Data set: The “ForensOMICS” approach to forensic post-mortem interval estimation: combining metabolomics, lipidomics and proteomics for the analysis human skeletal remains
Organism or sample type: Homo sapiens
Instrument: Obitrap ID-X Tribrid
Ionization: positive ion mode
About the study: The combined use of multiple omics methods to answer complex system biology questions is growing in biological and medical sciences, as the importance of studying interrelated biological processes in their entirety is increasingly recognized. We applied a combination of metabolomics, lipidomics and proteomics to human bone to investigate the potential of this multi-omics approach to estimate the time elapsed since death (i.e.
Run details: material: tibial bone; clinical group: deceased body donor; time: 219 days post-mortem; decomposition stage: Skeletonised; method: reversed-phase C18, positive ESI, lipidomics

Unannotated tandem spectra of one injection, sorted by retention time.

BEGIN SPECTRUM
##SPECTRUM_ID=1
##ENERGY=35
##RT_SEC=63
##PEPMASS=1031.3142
#mass,Intensity
113.944,64
127.846,74
396.794,100
520.294,94
644.237,96
END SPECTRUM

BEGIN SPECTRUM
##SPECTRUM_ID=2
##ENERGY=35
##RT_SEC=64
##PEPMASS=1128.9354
#mass,Intensity
128.005,71
144.137,74
183.973,79
199.103,84
553.526,94
672.699,99
840.878,100
END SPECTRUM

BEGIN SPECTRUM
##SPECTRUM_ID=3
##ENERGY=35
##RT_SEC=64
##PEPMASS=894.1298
#mass,Intensity
96.048,50
108.858,47
110.917,59
113.001,56
133.086,67
150.081,74
210.835,78
260.916,85
279.694,86
422.173,94
477.944,89
680.912,100
END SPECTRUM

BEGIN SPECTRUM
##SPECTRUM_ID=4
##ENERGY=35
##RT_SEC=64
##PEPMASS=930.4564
#mass,Intensity
101.900,46
159.015,66
177.146,66
217.797,66
226.026,82
272.327,81
294.307,70
387.933,79
389.429,73
472.871,97
495.684,100
818.367,78
END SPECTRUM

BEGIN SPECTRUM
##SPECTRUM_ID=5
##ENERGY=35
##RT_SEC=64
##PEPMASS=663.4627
#mass,Intensity
79.946,7
93.939,7
281.894,6
327.079,17
383.143,21
406.793,6
439.205,22
495.268,28
521.096,8
551.330,24
607.394,24
663.465,100
END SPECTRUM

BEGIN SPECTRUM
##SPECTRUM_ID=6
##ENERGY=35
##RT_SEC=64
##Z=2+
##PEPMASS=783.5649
#mass,Intensity
132.426,5
133.086,5
138.278,6
140.648,5
143.936,5
149.104,5
151.607,5
158.973,6
173.461,100
195.473,8
406.710,6
542.999,8
652.576,7
703.253,8
818.995,7
847.497,7
874.928,8
957.972,7
1029.341,8
END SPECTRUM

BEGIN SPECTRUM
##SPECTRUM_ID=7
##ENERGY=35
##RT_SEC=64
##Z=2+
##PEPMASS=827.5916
#mass,Intensity
143.097,13
156.995,14
173.403,13
173.456,100
173.466,70
210.189,15
259.034,14
307.839,15
375.818,19
389.119,20
434.552,18
673.244,18
1031.717,19
END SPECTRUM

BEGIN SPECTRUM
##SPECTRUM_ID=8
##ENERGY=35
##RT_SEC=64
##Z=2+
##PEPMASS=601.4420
#mass,Intensity
110.628,8
114.453,7
118.619,7
131.860,8
133.086,41
134.090,9
140.883,8
146.595,8
151.112,8
173.457,100
173.466,41
177.112,16
204.002,9
224.479,11
249.131,10
267.342,10
416.259,16
417.260,16
571.843,13
585.449,12
691.618,12
697.934,12
796.980,12
891.099,11
999.767,13
1130.885,12
END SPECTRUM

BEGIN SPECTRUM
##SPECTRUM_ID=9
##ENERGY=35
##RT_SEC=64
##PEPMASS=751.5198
#mass,Intensity
124.830,6
197.923,7
205.128,7
205.777,7
363.654,8
751.519,100
END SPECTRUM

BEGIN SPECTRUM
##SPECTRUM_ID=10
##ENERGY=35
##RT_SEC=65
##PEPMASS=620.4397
#mass,Intensity
89.060,28
114.049,11
117.106,10
121.065,14
133.086,25
135.823,11
165.091,10
177.112,13
195.131,10
227.201,11
233.191,28
277.217,21
372.283,10
415.733,10
603.412,28
620.443,100
END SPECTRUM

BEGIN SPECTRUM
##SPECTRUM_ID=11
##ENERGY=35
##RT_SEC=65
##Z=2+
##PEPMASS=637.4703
#mass,Intensity
115.320,7
118.799,9
121.279,8
133.086,11
134.365,8
139.589,9
139.659,8
139.762,9
140.360,9
154.290,9
163.893,10
173.457,100
173.466,27
176.358,10
183.534,9
195.901,11
199.965,10
204.729,9
220.403,10
224.042,10
300.026,12
309.671,11
416.920,13
483.492,12
512.706,12
569.917,13
698.270,13
742.846,14
END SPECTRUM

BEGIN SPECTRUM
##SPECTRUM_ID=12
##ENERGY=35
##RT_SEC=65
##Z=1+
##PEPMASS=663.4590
#mass,Intensity
87.044,53
89.060,100
133.086,64
177.113,60
END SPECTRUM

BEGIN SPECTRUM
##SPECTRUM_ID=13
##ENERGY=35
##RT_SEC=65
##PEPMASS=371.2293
#mass,Intensity
71.086,67
105.871,50
111.044,89
118.915,62
122.068,54
129.055,68
147.066,100
179.070,52
191.244,54
251.090,64
END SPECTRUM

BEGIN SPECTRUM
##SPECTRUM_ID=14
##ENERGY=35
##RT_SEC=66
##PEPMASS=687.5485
#mass,Intensity
89.060,82
133.086,100
177.113,50
178.018,34
200.818,38
345.167,37
491.788,41
641.130,48
657.323,43
687.547,86
END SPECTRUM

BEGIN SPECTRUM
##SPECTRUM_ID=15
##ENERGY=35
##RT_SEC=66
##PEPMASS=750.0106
#mass,Intensity
86.121,58
89.060,95
115.872,57
118.833,64
118.864,70
133.087,94
326.791,89
356.131,95
426.173,100
END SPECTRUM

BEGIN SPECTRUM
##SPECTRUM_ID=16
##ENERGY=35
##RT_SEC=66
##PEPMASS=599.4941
#mass,Intensity
89.060,100
133.087,53
177.210,48
195.180,52
END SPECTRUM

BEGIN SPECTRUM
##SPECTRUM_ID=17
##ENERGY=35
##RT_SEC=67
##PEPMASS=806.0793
#mass,Intensity
89.060,100
99.967,26
102.014,26
105.086,31
115.839,31
131.991,35
133.086,69
135.047,39
157.118,40
165.802,40
212.207,44
453.958,52
613.786,51
END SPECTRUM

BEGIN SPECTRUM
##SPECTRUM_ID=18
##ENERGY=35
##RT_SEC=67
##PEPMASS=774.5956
#mass,Intensity
85.101,27
89.018,24
89.060,83
133.086,71
220.116,49
249.079,53
328.080,55
391.892,51
535.139,55
774.601,100
END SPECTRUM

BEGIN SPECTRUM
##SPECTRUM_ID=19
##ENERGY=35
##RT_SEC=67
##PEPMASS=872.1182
#mass,Intensity
94.065,46
101.953,44
111.106,55
172.973,66
187.157,73
208.926,78
312.965,85
362.753,84
370.726,88
491.260,100
632.548,95
754.733,86
END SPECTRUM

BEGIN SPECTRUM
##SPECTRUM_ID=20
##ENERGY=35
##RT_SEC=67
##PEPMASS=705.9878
#mass,Intensity
89.060,100
100.061,57
114.941,56
136.123,47
158.162,54
249.762,52
577.186,76
END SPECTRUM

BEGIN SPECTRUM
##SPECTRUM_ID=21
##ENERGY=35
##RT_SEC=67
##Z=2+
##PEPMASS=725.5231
#mass,Intensity
125.143,5
133.086,17
136.757,6
141.798,6
159.128,7
166.259,8
173.462,100
200.688,7
313.795,8
324.127,8
334.593,9
349.953,8
402.733,8
429.935,8
660.803,9
699.266,8
754.900,8
876.414,10
1161.865,10
END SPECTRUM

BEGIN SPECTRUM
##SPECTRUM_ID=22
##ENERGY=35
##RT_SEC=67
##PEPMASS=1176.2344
#mass,Intensity
157.988,54
398.812,100
740.352,73
768.829,72
998.239,73
1068.475,85
END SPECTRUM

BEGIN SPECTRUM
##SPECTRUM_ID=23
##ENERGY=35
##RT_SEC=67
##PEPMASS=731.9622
#mass,Intensity
89.060,100
118.894,25
133.087,79
155.163,23
177.113,27
200.998,22
347.948,22
421.215,26
722.450,29
END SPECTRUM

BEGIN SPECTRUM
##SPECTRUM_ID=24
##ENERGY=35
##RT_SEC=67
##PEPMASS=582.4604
#mass,Intensity
89.060,100
101.034,39
103.117,41
133.086,77
147.152,33
154.180,37
191.142,36
235.040,37
244.965,35
262.762,33
283.263,49
286.153,37
394.040,34
447.323,34
464.866,35
466.523,39
507.714,35
547.089,34
END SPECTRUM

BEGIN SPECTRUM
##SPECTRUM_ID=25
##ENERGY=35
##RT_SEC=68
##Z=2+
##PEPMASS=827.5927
#mass,Intensity
136.395,6
173.459,100
213.699,9
360.560,11
667.662,8
712.678,10
763.874,9
811.319,10
1058.485,11
1349.861,11
1452.899,11
END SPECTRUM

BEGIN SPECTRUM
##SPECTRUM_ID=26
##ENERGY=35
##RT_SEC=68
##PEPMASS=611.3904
#mass,Intensity
89.060,100
135.090,61
166.042,71
184.081,67
247.857,69
405.045,65
END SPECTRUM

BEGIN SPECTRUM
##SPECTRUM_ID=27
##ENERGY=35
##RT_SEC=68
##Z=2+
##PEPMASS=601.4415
#mass,Intensity
118.689,6
119.012,6
122.685,6
133.086,27
172.862,7
173.461,100
175.481,7
177.113,11
178.115,9
181.357,7
185.366,7
222.141,11
320.490,8
417.263,13
451.898,8
563.285,8
585.454,12
769.403,9
END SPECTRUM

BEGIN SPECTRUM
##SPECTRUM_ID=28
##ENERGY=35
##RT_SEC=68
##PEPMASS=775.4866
#mass,Intensity
89.060,60
129.854,83
136.878,56
177.113,92
211.016,69
309.169,84
383.347,68
384.162,86
385.890,72
416.920,72
438.999,80
550.192,82
603.582,100
END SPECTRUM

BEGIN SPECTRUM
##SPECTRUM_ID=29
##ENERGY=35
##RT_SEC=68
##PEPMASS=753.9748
#mass,Intensity
87.044,78
89.060,100
94.068,39
96.938,41
101.040,44
133.086,76
135.006,62
237.231,85
283.950,75
300.908,94
543.862,96
606.023,100
END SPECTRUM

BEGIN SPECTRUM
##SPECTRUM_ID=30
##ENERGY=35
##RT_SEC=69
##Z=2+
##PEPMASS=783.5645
#mass,Intensity
133.086,10
173.460,100
229.918,9
232.340,10
284.069,9
375.636,9
507.178,12
607.081,11
739.249,10
783.571,10
1130.910,11
END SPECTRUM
